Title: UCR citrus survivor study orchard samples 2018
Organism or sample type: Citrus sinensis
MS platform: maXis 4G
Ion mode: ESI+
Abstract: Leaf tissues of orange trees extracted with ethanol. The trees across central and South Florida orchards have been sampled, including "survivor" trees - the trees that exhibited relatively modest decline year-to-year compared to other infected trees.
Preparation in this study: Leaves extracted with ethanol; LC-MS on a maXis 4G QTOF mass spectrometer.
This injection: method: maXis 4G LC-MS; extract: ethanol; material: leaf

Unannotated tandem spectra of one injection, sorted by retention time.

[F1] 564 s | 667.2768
strong (>30%): 579.2249 580.2262 592.1535 636.2953 652.1714 667.2799
medium (5-30%): 277.1367 345.2416 346.2488 407.2320 434.1978 437.3012 465.1902 475.2097 477.1024 491.2090 502.1974 505.2223 508.2589 517.2203 520.1259 523.2303 524.2273 533.1476 535.2364 536.1235 537.1248 547.1170 563.2700 565.2355 622.2290 623.2624 625.3120 637.3133 654.1771 665.2905

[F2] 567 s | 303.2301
strong (>30%): 303.2315
medium (5-30%): 93.0695 121.0679 135.0778 157.0648 185.0811 193.0200 195.0987 197.0959 229.0486 235.9736 241.1502 247.1767 259.1138 271.9142
weak (<5%): 181.0467 209.1560 227.0609

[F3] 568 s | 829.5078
strong (>30%): 829.5066
medium (5-30%): 333.2045 519.2930 547.2795 551.2840
weak (<5%): 91.0553 133.1004 161.1356 185.0441 207.1412 243.0841 313.2769 315.1159 319.1999 335.2600 337.2058 338.2089 339.2076 348.2250 401.1459 415.2391 502.3516 507.4080 509.4240 510.4367 520.2943 548.2704 549.2849 552.2822 653.4624 667.4405 743.4235 826.4455 826.4871 827.4120 827.5463

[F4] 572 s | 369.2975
strong (>30%): 369.3009
medium (5-30%): 105.0434 119.0841 123.0409 129.0555 137.0567 171.9724 192.0967 223.0959 227.0491 279.1526 289.1284 294.7709 329.0776 347.0726 349.0830 367.1737 367.3134
weak (<5%): 123.0796 155.1071 161.1356 168.0442 177.0848 180.0693 193.0491 194.0880 211.0718 226.0387 237.1451 244.0665 259.1149 273.1302 302.1946 327.0709 353.3640

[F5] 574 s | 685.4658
strong (>30%): 682.4392 683.4510 685.4691
medium (5-30%): 333.2020 335.2627 351.2184 389.2286
weak (<5%): 97.0650 109.0281 109.1017 121.1033 125.1313 218.1221 239.0907 248.1348 303.1577 313.2744 315.1934 331.1964 334.2029 346.1834 352.2149 358.2074 361.1562 372.2281 390.2335 407.2451 443.2519 534.6410 551.2123 585.3673 613.3092 645.2934 666.3044 681.4276 683.3304

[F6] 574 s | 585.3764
strong (>30%): 585.3781
medium (5-30%): 93.0679 121.1013 123.0874 179.1039 202.0402 229.0924 266.2407 291.0231 317.2112 325.2742 345.2089 345.2451 375.2102 379.0669 423.2436 447.1090 457.1925 457.2387 480.2653 582.4025 583.2671 583.3415 583.3839 583.4213
weak (<5%): 195.1742 213.1601 285.2340 307.1593 334.1096 349.1325 351.0220 375.2713 424.2409 444.2375 471.1521

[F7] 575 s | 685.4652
strong (>30%): 682.4410 683.4496 685.4655
medium (5-30%): 315.1967 327.2873 333.2053 351.2154 371.2220 681.4297 682.5018
weak (<5%): 96.0916 175.1128 212.0535 223.1544 224.1150 267.1511 313.2677 330.1276 334.2042 335.2225 372.2208 373.2423 391.2642 399.1898 407.2399 459.2346 461.2423 482.2204 506.4316 521.4162 521.4482 522.4156 639.2415 645.3110 651.3531 683.3433

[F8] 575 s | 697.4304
strong (>30%): 697.4248
medium (5-30%): 83.0491 133.1002 139.0444 139.1114 177.1634 213.1488 313.1823 331.1884 333.2035 370.2491 387.2153 389.2266 419.2819 460.2311 461.2324 462.2534 467.3116 475.2204 501.2317 531.2329 575.2596 575.5037 576.2824 599.3524 619.2664 623.2935 651.2960 652.2932 658.4413 676.4495 679.4166 681.4244 684.7913 695.3757 695.4250

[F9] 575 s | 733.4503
strong (>30%): 733.4520
medium (5-30%): 122.1039 335.1303 423.2342 455.2260 519.2921 558.3420 568.4937 569.5058 715.3087 729.4673 730.4200 731.2480 731.4976
weak (<5%): 123.0814 124.0580 137.1329 223.0917 314.2610 336.1638 343.6997 357.0574 489.2196 497.1682 520.3141 521.9571 556.4410 596.2569 609.3099 614.2651 614.5344 619.4506 697.4434 730.3419 730.4639 731.3959

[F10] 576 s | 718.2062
strong (>30%): 455.0966 470.1175 471.1196 483.1245 484.1271 485.1190 515.1136 542.1382 558.1609 644.1747 645.1741 646.1672 715.3335 718.2006
medium (5-30%): 237.0738 456.0934 458.1177 472.1174 486.1187 508.1457 511.1351 514.1311 541.1254 543.1328 548.2296 557.1369 559.1427 560.1810 568.1172 585.1548 622.2756 647.1722 648.1667 654.1536 672.1622 689.1768

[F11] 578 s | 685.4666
strong (>30%): 682.4389 685.4647
medium (5-30%): 351.2119 645.3022 681.4298 682.4980 683.4427
weak (<5%): 133.0984 149.0966 316.1937 331.1914 335.2224 335.2518 372.2260 389.2309 405.1626 407.2457 408.2274 495.1554 503.2490 504.2376 555.1799 599.1665 601.1760 613.2754 623.1941 624.2057 625.1917 626.1974 639.2491 640.2794 642.1995 646.3130 682.2948 683.2143 683.3506

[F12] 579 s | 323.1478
strong (>30%): 281.0803 323.1505
medium (5-30%): 81.0699 121.0240 123.0875 153.0764 155.0528 167.1242 170.0794 173.0830 175.1539 183.0790 185.0632 195.0818 200.0906 203.1806 211.0420 219.1783 228.0762 235.0807 237.1111 239.0774 241.0587 241.1175 246.1224 257.0710 271.0997 282.0774 285.1122 292.1007 292.1286 294.0835 297.1107 299.0794 299.1084 321.2070

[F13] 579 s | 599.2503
strong (>30%): 498.2281 597.3734 599.2515
medium (5-30%): 131.0856 317.2121 327.1434 342.1767 345.2402 353.1533 353.1921 367.1883 368.1949 369.2005 370.2182 378.1533 379.1914 381.2086 382.1881 394.2126 395.1846 409.2067 410.2060 423.1835 425.2287 427.2153 435.2043 437.1951 453.2275 454.2337 470.2332 481.2225 482.2254 499.2277 525.2100 526.2136 597.2742

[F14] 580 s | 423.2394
strong (>30%): 367.1788 374.2021 423.2430
medium (5-30%): 79.0537 95.0875 109.0278 123.0412 124.1201 125.0950 127.0366 134.9986 148.1187 159.1178 167.1438 177.0076 177.1622 203.1757 217.0792 231.1437 243.0936 244.0907 247.1023 280.2123 284.1259 285.1036 287.1191 289.2612 317.1791 318.1805 335.1894 349.1639 368.1782 374.7022 374.7469 403.2563 414.2249

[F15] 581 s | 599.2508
strong (>30%): 599.2567
medium (5-30%): 83.0518 134.1083 135.0802 175.1503 185.1279 197.1330 206.9239 221.1560 231.1456 248.0500 281.0876 316.8532 317.2161 331.2016 337.2543 367.1942 369.2049 381.2000 392.1605 410.2139 422.0076 425.2050 425.2351 453.2327 470.2326 481.2209 494.1129 497.2128 498.2195 499.2324 525.2228 526.2231 546.1703 580.3571 597.3732

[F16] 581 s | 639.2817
strong (>30%): 639.2816
medium (5-30%): 421.2379 451.2120 452.2149 465.2252 466.2332 493.2584 494.2646 521.2559 538.2535 539.2593 565.2470 566.2513
weak (<5%): 365.1893 392.2005 406.2111 407.2294 420.2305 445.2006 449.1978 453.2220 467.2326 473.1801 477.2317 479.2404 491.2065 492.2146 503.2400 504.2504 522.2550 523.2377 524.2405 537.2516 547.2330 567.2640 637.3049

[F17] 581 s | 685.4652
strong (>30%): 682.4400 685.4651
medium (5-30%): 315.1925 335.2194 351.2102 391.2464 407.2405 681.4364 682.4977 683.4459
weak (<5%): 107.0832 119.0837 147.1165 177.1326 229.0823 280.0443 317.2040 331.1945 332.1900 335.2675 336.2285 427.2200 518.2446 536.2416 550.1194 566.2467 570.3668 583.1436 593.1562 623.3288 638.2748 645.2947 666.1835 667.2003 668.2097 682.2934

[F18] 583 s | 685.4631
strong (>30%): 683.4464 685.4648
medium (5-30%): 229.0881 351.2116 427.2274 645.3022 682.4395 682.4973 683.3354 683.5455
weak (<5%): 119.0884 154.0589 237.1522 253.1314 315.1933 319.2227 331.1931 333.1980 334.2068 365.1124 371.2139 373.2258 392.2416 401.1275 445.1964 448.1855 449.7617 474.2094 543.3898 550.2415 571.4135 580.2548 608.7499 646.3100 681.4227 683.2259

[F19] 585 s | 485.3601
strong (>30%): 485.3625
medium (5-30%): 229.0841 259.0983 482.3739
weak (<5%): 107.0836 122.0332 137.0563 145.1035 163.1149 181.0864 187.0332 211.9252 212.9834 243.0992 244.1069 245.1170 256.0604 260.1079 261.1322 293.1989 313.2537 323.2730 327.1158 327.2917 355.1636 365.2705 367.1293 436.2263 443.3024 451.7062 466.3482 467.9449 478.2047 483.2792 483.3282 483.3865

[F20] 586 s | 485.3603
strong (>30%): 485.3591
medium (5-30%): 162.0356 243.1019 483.2488
weak (<5%): 95.0478 97.0983 99.0777 107.0842 123.0423 138.9920 163.0685 175.1459 190.9838 215.1811 229.0945 239.0850 254.1414 259.1149 269.1788 294.1312 308.1430 313.2836 316.1666 319.1126 353.1953 353.3108 357.6656 358.1633 367.1478 371.3389 376.3035 453.1957 465.2975 482.3597 483.3186 483.3775

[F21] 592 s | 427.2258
strong (>30%): 427.2238
medium (5-30%): 81.0703 95.0839 102.1279 109.0995 139.1249 140.9754 155.0949 161.1328 165.0946 169.0164 179.1809 181.0835 187.1435 191.1855 237.1835 287.2036 335.2509 379.2967 425.1388 425.2589
weak (<5%): 111.1163 125.0171 138.0433 145.0997 152.1117 167.1073 193.0822 203.1830 211.0925 213.1577 223.1765 251.0865 276.0712 301.2106 379.3629

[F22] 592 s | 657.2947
strong (>30%): 423.2172 611.2519 612.2554 613.3023 614.3016 657.2962
medium (5-30%): 407.1886 409.2060 421.1966 425.2321 429.2140 433.1983 435.2232 437.2356 452.2299 454.2067 461.2299 463.2525 465.2273 479.2464 480.2561 481.2264 494.2195 496.2446 497.2566 507.2405 511.2341 523.2346 524.2454 525.2448 539.2651 583.2585 584.2629 585.2724 654.2844 655.3213

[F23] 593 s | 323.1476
strong (>30%): 281.0865 323.1462
medium (5-30%): 97.1017 108.0817 109.1072 128.0666 144.0951 156.0605 170.1077 177.0603 204.1059 213.0533 214.0631 216.0449 231.0655 237.1156 239.0738 241.0480 255.0726 279.1779 281.0509 282.0739 297.0562 297.1039 299.0950 321.2409
weak (<5%): 145.1006 163.0634 163.1578 203.0207 226.0903 285.1452 321.2040

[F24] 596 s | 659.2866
strong (>30%): 659.2910
medium (5-30%): 123.0449 140.0734 147.1166 157.1067 179.1444 187.9821 227.1224 229.1398 246.1454 256.1492 263.2468 277.2183 295.1848 304.2025 313.2159 331.2168 335.2605 338.1010 351.2562 381.2042 403.1804 404.8445 409.0938 412.1152 413.3486 422.3486 431.8528 515.3889 527.2557 553.2480 610.1556 656.3083 657.2540 657.2922 657.4218

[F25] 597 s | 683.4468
strong (>30%): 683.4498
medium (5-30%): 317.2089 333.2062 349.1988 681.4326
weak (<5%): 93.0704 123.0357 265.1431 318.2125 331.1824 350.2065 351.1651 351.2517 373.2310 387.2111 389.1737 389.2285 405.2240 407.0942 423.2271 427.1881 509.2677 533.2212 541.4653 548.2927 635.2568 636.2629 639.2631 641.2974 668.7382 679.4285 680.4262 680.4750 681.2980 681.3477 681.6257

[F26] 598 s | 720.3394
strong (>30%): 661.3297 662.3307 720.3411
medium (5-30%): 306.2806 517.2499 518.2435 545.2372 560.2648 561.2688 563.2589 599.5018 632.3102 633.3266 646.3083 660.3170 663.3234 687.4111 717.3428
weak (<5%): 237.1079 248.1181 349.2108 401.3433 478.3539 494.2747 502.2174 504.2600 520.2457 531.2647 532.2544 560.3398 600.3923 618.2684 634.3339 647.3109 647.4617 688.4151

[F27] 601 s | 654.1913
strong (>30%): 494.1538 594.1705 595.1733 596.1697 654.1934
medium (5-30%): 478.1222 479.1274 492.0992 493.1058 493.1373 494.1090 495.1545 496.1515 497.1537 506.1186 507.1186 508.1169 521.1384 522.1456 597.1732
weak (<5%): 464.1059 465.1088 466.1079 480.1218 481.1284 491.0914 495.1050 509.1261 520.1306 523.1440 524.1483 537.1772 538.1725 539.1681 594.1021 598.1772

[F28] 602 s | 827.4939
strong (>30%): 827.4940
medium (5-30%): 519.2949 549.2681
weak (<5%): 91.0409 93.0662 109.0993 119.0856 127.0384 135.1179 150.1031 151.1125 243.0865 261.2220 301.0916 313.2755 331.1878 331.2257 332.1938 335.2609 341.1099 349.2516 507.4285 510.2038 518.3466 520.3040 521.3033 550.2755 551.2874 595.7869 626.4458 647.4205 665.4331 823.5083 824.5226 825.0028 825.5305

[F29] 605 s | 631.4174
strong (>30%): 631.4175
medium (5-30%): 297.1680 337.2633 353.1957 539.2397 540.2382 629.2675 629.3973
weak (<5%): 109.0636 159.1243 185.0656 196.1060 248.1118 251.1245 260.2145 299.2027 308.1537 309.1140 311.2351 321.2400 324.2006 354.2010 377.3295 403.1919 422.2402 491.3609 511.1938 528.3384 531.2435 572.4008 575.2646 610.4588 628.3289 628.3776 629.4631 629.7119

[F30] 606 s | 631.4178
strong (>30%): 539.2417 631.4180
medium (5-30%): 297.1666 353.1931 540.2422 541.2540 629.2736 629.4907
weak (<5%): 81.0712 93.0683 97.1062 123.0871 152.1106 169.1948 176.9841 231.2094 244.0650 275.1909 297.0474 298.1706 331.2209 335.2595 337.2626 408.8293 471.3693 487.2062 502.7986 510.1985 510.2253 511.2109 542.2505 555.2416 611.4695 612.4888 629.3362 629.4522

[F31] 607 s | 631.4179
strong (>30%): 539.2429 540.2462
medium (5-30%): 510.2005 524.2175 629.2759 631.4191
weak (<5%): 81.0714 131.0717 133.1012 207.1052 275.1995 297.1676 298.1739 337.2961 341.3132 351.2589 353.2067 384.2985 415.1862 495.1761 508.4963 509.1922 511.2105 512.2190 520.2520 525.2249 538.2413 540.1625 541.2489 542.2548 575.2700 583.2302 611.4596 628.6335 629.3431 629.4727

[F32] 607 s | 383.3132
strong (>30%): 383.3135
medium (5-30%): 201.0911 257.0786 313.1429 381.3003
weak (<5%): 81.0684 117.9555 125.9043 126.9667 131.0509 131.0850 145.0986 147.0434 159.0833 161.0591 164.0786 181.0854 184.8980 188.0783 189.0497 205.0843 217.0462 229.0879 241.0814 251.1794 258.0373 272.0932 292.1142 319.1554 321.1628 327.1675 333.0222 363.7557 366.3269 381.1637 381.2523

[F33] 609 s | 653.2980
strong (>30%): 493.2653 566.2899 653.2979
medium (5-30%): 404.1981 419.2276 420.2275 435.1842 465.2259 478.2427 479.2549 494.2711 495.2398 523.2422 537.2490 539.2609 551.2643 552.2713 567.2957 593.2886 594.1742 607.2627 650.4769 651.3282
weak (<5%): 364.1784 431.2006 449.1960 466.2295 475.2066 509.2143 520.2379 521.2684 547.2404 547.2673 594.2859 606.2811 651.4525

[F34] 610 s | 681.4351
strong (>30%): 681.4360
medium (5-30%): 313.1804 331.1833 349.1978 395.1847 405.2293 512.2744 527.3231 575.2601 635.2956 663.4274 664.4255 679.4195
weak (<5%): 131.0853 133.1063 317.2093 324.0991 335.2623 338.1227 347.1432 365.1558 369.2039 381.1692 387.2079 408.1847 411.2216 451.2116 493.2312 495.2369 511.2694 522.4349 553.2892 567.2548 576.2701 583.3602 641.2850

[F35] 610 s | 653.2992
strong (>30%): 493.2694 566.2880 605.2797 651.3183 653.2972
medium (5-30%): 79.0515 187.1513 207.1056 229.0872 235.0945 379.1691 391.2104 401.2110 404.2128 411.1013 435.1916 473.2302 479.2523 494.1605 494.2633 503.2474 507.1013 509.7648 523.2350 537.2525 538.2650 546.2591 551.2640 552.2600 567.2939 582.4401 591.2694 594.1657 594.2874 606.2825 607.2347

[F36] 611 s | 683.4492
strong (>30%): 575.2636 635.2908 681.4334 683.4529
medium (5-30%): 237.1040 269.1761 347.1804 349.2021 403.2091 405.2267 431.1947 437.1986 447.2247 495.2419 507.3967 511.2747 529.2239 536.2605 553.2785 554.2878 576.2662 581.2762 604.2691 613.3040 636.2916 641.3145 642.3006 681.3318
weak (<5%): 225.1423 333.1976 365.1520 445.1753 446.2159 512.2775 533.2609 637.3032

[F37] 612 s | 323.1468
strong (>30%): 323.1472
medium (5-30%): 153.0538 171.0808 207.1024 211.0777 239.0704 241.0477 255.0700 275.1232 281.0812 282.0816 283.1454 289.6894 311.1353
weak (<5%): 95.0844 115.9635 124.1180 139.0221 139.9881 147.1177 163.0558 167.1015 174.1388 183.0440 185.1307 199.0722 217.1218 229.0857 243.0574 244.1928 269.1143 271.0960 280.1320 284.2299 285.1238 299.0752

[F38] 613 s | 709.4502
strong (>30%): 709.4504
medium (5-30%): 453.1996 497.3046 653.3009 707.5185
weak (<5%): 85.0644 99.0472 123.0417 168.0121 185.0429 194.0913 237.0353 239.0681 320.2318 332.2033 335.2514 349.1550 362.2487 379.2523 421.2439 433.2659 453.1446 453.3678 481.3670 483.3728 498.3151 532.2429 569.2744 576.3023 578.2711 607.2740 649.3531 654.3130 675.5118 707.3655 707.4375

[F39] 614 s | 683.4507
strong (>30%): 683.4489
medium (5-30%): 317.2093 349.2007 405.2235 507.3998 681.4387
weak (<5%): 145.0937 179.1432 229.0884 269.1645 306.9320 313.2696 318.2222 331.1789 333.2110 335.2193 335.2622 350.2000 373.2038 373.2358 387.2146 388.2372 406.2234 415.2726 442.7540 466.2381 470.2438 508.2165 508.4042 534.9657 581.2894 636.3002 641.3286 680.4161 681.2955 681.3332

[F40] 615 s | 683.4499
strong (>30%): 683.4498
medium (5-30%): 349.2000
weak (<5%): 137.0559 229.0843 269.1761 295.1140 313.2765 317.2156 323.2235 327.1381 335.2122 335.2582 350.2014 359.2476 373.2322 391.2404 405.2292 406.2321 502.2811 507.3329 507.8409 512.2856 555.3639 567.2840 569.3825 681.4363
